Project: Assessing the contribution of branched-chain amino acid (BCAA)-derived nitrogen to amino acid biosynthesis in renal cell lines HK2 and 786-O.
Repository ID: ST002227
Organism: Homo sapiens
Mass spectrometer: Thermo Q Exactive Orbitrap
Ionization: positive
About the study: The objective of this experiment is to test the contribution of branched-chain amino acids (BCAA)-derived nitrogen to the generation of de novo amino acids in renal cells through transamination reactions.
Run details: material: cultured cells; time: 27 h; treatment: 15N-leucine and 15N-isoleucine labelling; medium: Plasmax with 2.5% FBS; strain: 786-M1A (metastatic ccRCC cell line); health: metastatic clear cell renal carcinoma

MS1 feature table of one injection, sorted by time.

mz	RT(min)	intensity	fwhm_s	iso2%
105.042	17.49	6.3e5	19	-
171.098	17.49	6.0e5	23	-
274.925	17.49	5.7e5	19	-
317.915	17.49	5.2e5	14	-
590.854	17.49	5.2e5	10	-
667.790	17.49	4.2e5	6	-
488.867	17.49	3.8e5	14	-
541.817	17.49	3.8e5	10	-
349.195	17.49	3.7e5	10	-
234.932	17.49	3.6e5	16	-
747.826	17.49	3.5e5	7	-
104.008	17.49	3.4e5	18	-
142.966	17.49	3.2e5	11	-
454.841	17.49	3.0e5	6	-
239.088	17.49	2.9e5	16	-
718.799	17.49	2.8e5	9	-
739.811	17.49	2.7e5	10	-
539.845	17.49	2.7e5	9	-
211.951	17.49	2.4e5	15	-
644.337	17.49	2.3e5	9	-
357.907	17.49	2.2e5	9	-
127.969	17.49	1.7e5	15	-
145.979	17.49	1.2e5	20	-
147.997	17.49	1.0e5	18	-
674.836	17.51	1.1e6	11	-
685.826	17.51	1.0e6	11	-
643.836	17.51	8.5e5	10	-
696.817	17.51	7.9e5	10	-
342.885	17.51	6.8e5	15	-
727.818	17.51	6.3e5	11	-
707.808	17.51	5.0e5	10	-
663.846	17.51	4.2e5	7	-
559.854	17.51	4.0e5	11	-
497.853	17.51	3.9e5	6	-
623.827	17.51	3.6e5	14	-
603.818	17.51	3.1e5	9	-
250.948	17.51	3.1e5	6	-
687.798	17.51	3.0e5	9	-
528.853	17.51	2.7e5	6	-
442.874	17.51	2.7e5	13	-
621.854	17.51	2.6e5	13	-
254.931	17.51	2.4e5	18	-
408.868	17.51	2.3e5	9	-
104.992	17.51	1.3e5	12	-
717.327	17.51	1.2e5	6	-
84.963	17.51	1.1e5	19	-
128.944	17.53	7.6e5	15	-
348.988	17.53	6.1e5	27	-
612.835	17.53	6.1e5	10	-
742.754	17.53	6.0e5	14	-
601.845	17.53	5.9e5	11	-
170.950	17.53	5.8e5	19	-
209.972	17.53	5.6e5	23	-
382.903	17.53	4.3e5	16	-
298.921	17.53	4.1e5	20	-
251.943	17.53	3.0e5	7	-
550.836	17.53	2.8e5	8	-
519.836	17.53	2.6e5	10	-
229.140	17.53	2.2e5	19	-
401.897	17.53	1.1e5	13	-
342.896	17.53	1.0e5	18	-
128.992	17.55	9.7e5	12	-
185.114	17.55	9.1e5	23	-
665.817	17.55	5.4e5	11	-
168.953	17.55	4.4e5	8	-
581.835	17.55	4.4e5	11	-
292.920	17.55	4.3e5	14	-
186.956	17.55	3.8e5	19	-
634.817	17.55	3.8e5	14	-
248.930	17.55	3.5e5	14	-
236.932	17.55	3.0e5	14	-
583.808	17.55	2.4e5	10	-
625.798	17.55	2.4e5	6	-
169.949	17.57	8.7e5	18	-
234.904	17.57	8.5e5	19	-
297.920	17.57	7.9e5	19	-
168.938	17.57	4.3e5	12	-
550.867	17.57	4.3e5	15	-
98.984	17.57	4.1e5	11	-
253.931	17.57	3.8e5	13	-
645.808	17.57	3.4e5	6	-
234.901	17.57	3.4e5	16	-
640.831	17.57	3.0e5	5	-
358.879	17.57	2.4e5	16	-
637.794	17.57	2.1e5	15	-
253.961	17.57	1.1e5	19	-
275.033	17.57	9.0e4	13	-
91.988	17.57	8.2e4	11	-
128.969	17.59	1.1e6	12	-
487.866	17.59	5.9e5	16	-
651.822	17.59	3.5e5	6	-
612.867	17.59	3.1e5	9	-
704.803	17.59	2.5e5	12	-
234.820	17.59	1.1e5	5	-
128.994	17.61	9.6e5	17	-
693.813	17.61	4.2e5	8	-
682.822	17.61	3.2e5	8	-
620.822	17.61	2.5e5	6	-
718.831	17.61	2.2e5	13	-
735.805	17.61	2.0e5	6	-
